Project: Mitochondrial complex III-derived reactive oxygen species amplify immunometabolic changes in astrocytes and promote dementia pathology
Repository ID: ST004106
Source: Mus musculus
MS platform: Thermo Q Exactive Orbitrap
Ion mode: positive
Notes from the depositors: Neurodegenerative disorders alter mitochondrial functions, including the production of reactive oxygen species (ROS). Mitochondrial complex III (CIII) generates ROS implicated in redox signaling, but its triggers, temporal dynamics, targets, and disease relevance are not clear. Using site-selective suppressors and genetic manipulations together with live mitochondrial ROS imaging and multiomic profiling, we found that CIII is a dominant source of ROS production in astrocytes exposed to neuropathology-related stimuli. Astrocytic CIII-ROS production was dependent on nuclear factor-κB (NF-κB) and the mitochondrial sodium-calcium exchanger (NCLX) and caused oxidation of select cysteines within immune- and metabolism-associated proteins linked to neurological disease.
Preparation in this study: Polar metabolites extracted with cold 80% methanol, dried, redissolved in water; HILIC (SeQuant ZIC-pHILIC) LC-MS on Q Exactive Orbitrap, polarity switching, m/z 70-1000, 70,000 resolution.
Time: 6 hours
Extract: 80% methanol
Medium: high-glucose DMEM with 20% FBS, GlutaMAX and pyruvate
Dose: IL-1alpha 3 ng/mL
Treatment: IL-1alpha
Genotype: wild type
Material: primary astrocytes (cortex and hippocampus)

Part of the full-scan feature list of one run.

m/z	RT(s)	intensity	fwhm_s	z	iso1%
244.129	547	4.4e4	13	-	-
152.037	547	3.8e4	13	-	-
361.083	550	7.9e4	14	-	-
157.060	551	9.7e4	13	-	-
165.058	551	7.7e4	14	-	-
357.212	551	6.1e4	17	-	-
350.018	551	5.1e4	31	-	-
118.082	551	4.3e4	8	-	-
389.015	551	4.0e4	14	-	-
206.087	551	3.8e4	12	-	-
176.139	552	3.4e5	38	-	-
118.082	555	6.8e4	35	-	-
227.087	555	6.3e4	29	-	-
241.041	555	3.7e4	18	-	-
100.112	555	3.6e4	37	-	-
249.069	555	3.3e4	18	-	-
203.102	555	3.3e4	10	-	-
210.100	556	1.6e5	37	-	-
132.065	556	1.5e5	16	-	-
118.090	556	6.1e4	38	-	-
87.044	556	4.6e4	13	-	-
345.026	556	4.2e4	18	-	-
282.068	558	2.7e5	17	1	15
197.089	558	8.2e4	13	-	-
118.090	558	4.9e4	30	-	-
369.049	558	4.5e4	18	-	-
194.048	558	4.3e4	20	-	-
247.078	559	3.6e4	10	-	-
385.080	560	6.9e4	13	-	-
363.099	561	1.7e5	12	1	24
387.134	561	1.4e5	12	1	21
304.050	561	7.2e4	21	-	-
203.015	561	5.4e4	18	-	-
369.061	561	4.8e4	18	-	-
349.046	561	3.5e4	20	-	-
471.104	561	3.4e4	9	-	-
127.050	563	1.7e5	13	-	-
218.113	563	9.7e4	23	-	-
303.032	563	6.6e4	21	-	-
325.014	563	4.4e4	17	-	-
328.072	563	3.7e4	23	-	-
347.067	563	3.7e4	23	-	-
384.149	563	3.5e4	31	-	-
429.069	564	4.4e4	21	-	-
241.129	564	3.5e4	13	-	-
344.058	567	3.3e4	21	-	-
457.111	568	5.9e4	18	-	-
196.004	569	3.9e5	7	-	-
200.996	569	2.8e5	8	-	-
247.003	569	2.3e5	36	1	15
263.028	569	1.6e5	25	-	-
197.001	569	9.1e4	10	-	-
203.006	569	8.4e4	13	-	-
329.006	569	6.6e4	35	-	-
153.066	569	5.1e4	52	-	-
230.139	569	4.5e4	41	-	-
112.075	569	4.3e4	57	-	-
206.087	569	3.8e4	14	-	-
244.033	569	3.7e4	30	-	-
182.032	569	3.7e4	36	-	-
222.000	571	3.6e4	21	-	-
125.107	571	3.5e4	40	-	-
276.144	573	8.0e4	12	-	-
168.052	573	7.2e4	15	-	-
116.107	573	7.0e4	26	-	-
237.196	573	5.3e4	30	-	-
243.983	574	8.0e4	17	-	-
427.054	574	7.4e4	9	-	-
142.948	574	7.4e4	17	-	-
183.043	574	6.4e4	10	-	-
128.953	574	6.3e4	32	-	-
165.000	574	4.8e4	11	-	-
367.033	574	4.2e4	10	-	-
262.977	574	3.9e4	35	-	-
149.027	574	3.5e4	6	-	-
786.163	574	3.5e4	11	-	-
150.112	574	3.4e4	30	-	-
247.140	576	2.7e5	13	1	11
154.044	576	1.7e5	43	-	-
190.107	576	1.4e5	21	-	-
225.021	576	1.4e5	13	-	-
388.057	576	1.2e5	10	1	37
129.066	576	1.0e5	15	-	-
266.035	576	1.0e5	14	-	-
233.063	576	8.9e4	10	-	-
326.056	576	8.7e4	10	-	-
390.036	576	7.2e4	11	-	-
322.998	576	7.2e4	9	-	-
165.113	576	7.0e4	49	-	-
239.138	576	5.7e4	39	-	-
174.087	576	5.5e4	16	-	-
260.171	576	4.3e4	11	-	-
450.057	576	3.8e4	11	-	-
398.993	576	3.7e4	8	-	-
98.071	576	3.7e4	11	-	-
328.036	576	3.6e4	11	-	-
268.033	576	3.5e4	12	-	-
188.091	576	3.3e4	37	-	-
344.133	576	3.3e4	9	-	-
270.148	576	3.2e4	22	-	-
153.050	576	3.1e4	34	-	-
134.117	576	3.1e4	21	-	-
246.181	576	3.0e4	13	-	-
89.107	577	3.0e5	42	-	-
301.016	577	1.7e5	14	-	-
406.131	577	1.4e5	12	-	-
188.035	577	1.1e5	8	-	-
273.107	577	9.5e4	14	-	-
280.043	577	9.0e4	14	-	-
307.025	577	9.0e4	11	-	-
386.077	577	5.7e4	10	-	-
118.083	577	4.8e4	27	-	-
138.091	577	4.2e4	51	-	-
368.085	577	4.1e4	8	-	-
405.072	577	4.1e4	9	-	-
383.115	577	4.1e4	9	-	-
166.107	577	3.9e4	36	-	-
100.039	577	3.7e4	47	-	-
407.051	577	3.5e4	11	-	-
195.122	577	3.4e4	37	-	-
306.103	577	3.3e4	12	-	-
244.079	578	2.8e5	9	-	-
198.089	578	9.6e4	11	-	-
231.145	578	4.4e4	12	-	-
353.044	578	4.3e4	7	-	-
394.087	578	4.0e4	7	-	-
467.072	578	3.4e4	6	-	-
419.079	578	3.3e4	11	-	-
219.026	578	3.3e4	6	-	-
323.082	579	1.9e5	12	1	24
342.043	579	1.7e5	12	-	-
250.050	579	1.4e5	10	-	-
390.104	579	6.8e4	7	-	-
342.059	579	6.8e4	7	-	-
216.066	579	6.3e4	11	-	-
158.165	579	6.2e4	42	-	-
407.075	579	5.0e4	6	-	-
169.133	579	3.2e4	36	-	-
391.101	581	2.9e5	7	-	-
383.103	581	2.6e5	12	1	26
293.071	581	2.5e5	10	2	36
276.191	581	2.3e5	9	-	-
203.040	581	2.2e5	12	-	-
244.066	581	1.6e5	14	-	-
481.080	581	1.4e5	11	-	-
443.124	581	1.3e5	11	1	30
223.553	581	1.1e5	6	-	-
212.568	581	9.8e4	7	-	-
282.086	581	9.1e4	6	-	-
304.056	581	7.5e4	9	2	60
294.070	581	6.7e4	7	-	-
143.018	581	6.2e4	11	-	-
151.086	581	5.0e4	47	-	-
369.223	581	4.4e4	10	-	-
155.118	581	3.7e4	38	-	-
140.082	581	3.6e4	29	-	-
332.146	581	3.6e4	9	-	-
331.591	582	2.6e5	6	2	32
241.559	582	2.0e5	7	2	43
468.140	582	1.8e5	7	-	-
290.547	582	1.6e5	5	-	-
262.072	582	1.5e5	10	2	47
350.101	582	1.2e5	8	-	-
343.075	582	1.0e5	7	-	-
286.139	582	9.3e4	15	-	-
335.094	582	7.9e4	10	-	-
170.062	582	7.2e4	7	-	-
233.082	582	6.5e4	9	-	-
242.558	582	6.1e4	7	-	-
648.204	582	5.9e4	5	-	-
201.559	582	5.6e4	6	-	-
131.081	582	3.6e4	36	-	-
378.056	583	1.6e5	24	-	-
300.592	583	1.5e5	8	-	-
222.565	583	1.2e5	7	2	41
558.119	583	9.5e4	18	-	-
219.133	583	9.1e4	10	-	-
202.051	583	6.2e4	7	-	-
264.118	583	6.0e4	5	-	-
542.132	583	5.8e4	5	-	-
182.071	583	5.7e4	13	-	-
251.589	583	4.0e4	5	-	-
392.192	583	4.0e4	8	-	-
120.048	583	3.5e4	49	-	-
154.050	583	3.4e4	18	-	-
203.139	584	2.2e5	22	-	-
491.179	584	2.1e5	11	-	-
440.134	584	1.9e5	7	-	-
298.063	584	1.8e5	12	-	-
329.067	584	1.5e5	13	2	51
231.573	584	1.3e5	8	-	-
600.177	584	1.2e5	8	-	-
70.021	584	8.1e4	14	-	-
498.115	584	7.1e4	8	-	-
147.022	584	6.8e4	10	-	-
204.086	584	6.2e4	10	-	-
157.097	584	6.0e4	6	-	-
184.181	584	4.3e4	55	-	-
409.131	586	2.8e5	18	2	57
358.456	586	2.4e5	4	-	-
213.098	586	1.3e5	11	-	-
205.118	586	7.5e4	10	-	-
281.078	587	1.7e5	14	-	-
620.221	587	1.3e5	5	2	54
251.088	587	1.1e5	10	-	-
257.999	587	8.1e4	17	-	-
142.086	587	6.1e4	6	-	-
297.069	588	2.9e5	16	-	-
457.624	588	2.3e5	13	-	-
427.126	588	1.5e5	12	2	78
146.117	588	1.3e5	23	-	-
446.158	588	1.3e5	16	-	-
683.727	588	9.9e4	11	2	85
496.118	588	9.6e4	16	-	-
575.155	588	8.7e4	8	-	-
446.633	588	8.1e4	10	-	-
166.061	588	7.3e4	12	-	-
139.086	588	7.1e4	42	-	-
185.092	588	6.8e4	12	-	-
445.161	588	6.6e4	7	-	-
166.026	588	5.7e4	7	-	-
362.082	589	3.6e5	16	-	-
336.087	589	3.5e5	16	-	-
86.096	589	3.0e5	10	-	-
520.163	589	2.7e5	17	-	-
597.201	589	2.4e5	12	1	26
537.681	589	1.5e5	12	-	-
715.724	589	1.2e5	8	-	-
659.242	589	1.2e5	8	-	-
503.189	589	1.1e5	8	-	-
538.682	589	1.1e5	7	-	-
854.303	589	1.0e5	10	-	-
72.804	589	9.9e4	6	-	-
857.276	589	6.9e4	11	-	-
534.185	589	6.8e4	7	-	-
283.110	589	5.4e4	10	-	-
71.072	589	5.0e4	16	-	-
221.012	589	3.9e4	8	-	-
169.097	589	3.6e4	39	-	-
586.173	590	2.6e5	12	2	62
635.158	590	1.9e5	7	-	-
280.580	590	1.7e5	14	-	-
270.594	590	1.5e5	11	-	-
98.983	590	1.4e5	6	-	-
71.072	590	1.3e5	11	-	-
149.071	590	1.2e5	8	-	-
370.110	590	1.1e5	14	-	-
832.258	590	9.2e4	7	-	-
460.142	590	8.8e4	7	-	-
375.188	590	6.2e4	6	-	-
646.281	591	3.5e5	8	-	-
247.166	591	3.4e5	45	-	-
181.569	591	3.0e5	7	-	-
284.106	591	2.9e5	12	-	-
72.748	591	2.5e5	10	-	-
772.313	591	2.2e5	6	-	-
464.682	591	2.1e5	8	-	-
206.072	591	1.7e5	10	-	-
412.164	591	1.6e5	10	-	-
361.209	591	1.6e5	7	-	-
925.342	591	1.6e5	6	-	-
191.102	591	1.5e5	12	-	-
714.725	591	1.5e5	10	2	84
911.850	591	1.4e5	8	-	-
72.804	591	1.4e5	4	-	-
530.190	591	1.3e5	10	2	68
697.235	591	1.2e5	8	-	-
361.086	591	1.2e5	7	-	-
72.747	591	1.0e5	6	-	-
621.221	591	1.0e5	8	-	-
131.547	591	9.4e4	7	-	-
658.740	591	6.0e4	12	-	-
88.254	591	5.8e4	5	-	-
843.776	591	5.4e4	7	-	-
631.740	591	5.2e4	11	-	-
76.039	591	4.7e4	14	-	-
523.198	591	4.3e4	8	-	-
94.045	593	3.5e5	30	-	-
426.625	593	3.2e5	14	-	-
124.024	593	3.2e5	36	-	-
555.175	593	2.8e5	11	2	52
537.697	593	2.4e5	10	-	-
830.259	593	2.1e5	11	-	-
573.158	593	2.1e5	13	1	52
240.027	593	1.9e5	13	-	-
486.220	593	1.7e5	11	-	-
414.620	593	1.7e5	7	-	-
568.685	593	1.4e5	12	-	-
207.081	593	1.4e5	22	-	-
286.069	593	1.3e5	11	-	-
318.083	593	1.2e5	16	-	-
458.125	593	1.2e5	13	2	77
277.083	593	1.1e5	11	-	-
521.165	593	9.3e4	10	-	-
181.014	593	8.9e4	13	-	-
469.197	593	8.6e4	8	-	-
140.010	593	8.2e4	12	-	-
892.260	593	4.3e4	8	-	-
258.132	594	3.4e5	13	-	-
258.067	594	7.4e4	16	-	-
249.155	595	4.0e5	16	-	-
542.230	595	2.3e5	10	-	-
474.168	595	2.1e5	11	-	-
100.563	595	1.0e5	7	-	-
87.079	595	9.0e4	14	-	-
153.065	595	3.2e4	6	-	-
86.096	596	3.9e5	4	-	-
204.123	596	3.3e5	5	-	-
190.129	596	3.2e5	13	-	-
148.060	596	2.4e5	14	-	-
205.097	596	2.3e5	27	-	-
195.036	596	1.7e5	13	-	-
111.091	596	1.2e5	16	-	-
117.074	596	1.2e5	10	-	-
175.001	596	1.1e5	12	-	-
173.092	596	1.0e5	10	-	-
141.066	596	1.0e5	14	-	-
160.133	596	9.8e4	16	-	-
378.068	596	9.6e4	12	-	-
117.102	596	8.0e4	24	-	-
127.086	596	7.0e4	29	-	-
159.113	597	8.0e4	20	-	-
205.580	597	3.2e4	11	-	-
185.067	599	1.1e5	7	-	-
201.071	599	1.0e5	6	-	-
84.057	599	6.7e4	32	-	-
132.085	600	3.2e5	16	-	-
486.170	600	3.1e5	6	2	44
468.165	600	3.0e5	8	2	44
170.032	600	2.9e5	7	-	-
339.607	600	2.9e5	7	2	51
566.217	600	2.9e5	6	-	-
692.250	600	2.4e5	5	-	-
656.239	600	2.3e5	6	1	40
285.127	600	2.1e5	6	-	-
491.179	600	1.2e5	8	-	-
120.058	600	1.1e5	14	-	-
518.195	600	1.1e5	6	-	-
283.116	600	1.1e5	8	-	-
177.074	600	1.1e5	8	-	-
357.613	600	1.0e5	5	-	-
142.050	600	8.9e4	35	-	-
579.200	600	8.9e4	6	-	-
264.143	600	5.6e4	8	-	-
126.127	600	3.2e4	8	-	-
497.113	601	1.1e5	10	-	-
88.076	601	1.0e5	26	-	-
120.054	601	8.0e4	12	-	-
115.050	601	7.6e4	10	-	-
145.049	601	7.4e4	7	-	-
150.058	602	4.0e5	10	-	-
120.062	602	3.8e5	13	-	-
125.071	602	3.6e5	46	-	-
86.096	602	3.5e5	14	-	-
170.092	602	3.3e5	22	-	-
146.165	602	2.7e5	23	-	-
204.123	602	2.3e5	5	-	-
194.117	602	2.3e5	76	-	-
405.208	602	2.3e5	14	-	-
468.140	602	2.2e5	13	-	-
140.068	602	1.6e5	11	-	-
271.584	602	1.4e5	11	-	-
114.558	602	1.4e5	11	-	-
97.076	602	1.3e5	20	-	-
343.164	602	1.1e5	12	-	-
137.065	602	1.1e5	14	-	-
181.028	602	1.0e5	14	-	-
72.055	602	1.0e5	6	-	-
348.069	602	9.6e4	27	-	-
126.066	602	9.6e4	6	-	-
124.076	602	8.1e4	17	-	-
140.081	602	7.5e4	12	-	-
142.948	602	7.4e4	24	-	-
125.107	602	6.7e4	12	-	-
215.157	602	6.3e4	8	-	-
122.060	602	4.3e4	19	-	-
103.058	603	3.4e5	11	-	-
230.095	603	3.2e5	14	-	-
120.060	603	2.4e5	15	-	-
344.090	603	2.3e5	11	-	-
760.583	603	1.7e5	22	-	-
252.077	603	1.6e5	14	-	-
341.107	603	1.5e5	7	-	-
139.050	603	1.2e5	24	-	-
235.079	603	1.1e5	18	-	-
230.078	603	8.3e4	11	-	-
204.097	603	7.3e4	7	-	-
810.597	603	4.0e4	11	-	-
120.073	605	1.0e5	11	-	-
240.011	605	7.8e4	12	-	-
261.092	606	3.9e5	13	1	18
202.056	606	3.7e5	18	1	10
359.069	606	2.3e5	11	-	-
143.081	606	2.1e5	15	-	-
217.066	606	1.9e5	9	-	-
274.012	606	1.8e5	19	-	-
243.082	606	1.8e5	19	-	-
156.089	606	1.6e5	12	-	-
238.067	606	1.5e5	19	-	-
302.119	606	1.4e5	9	-	-
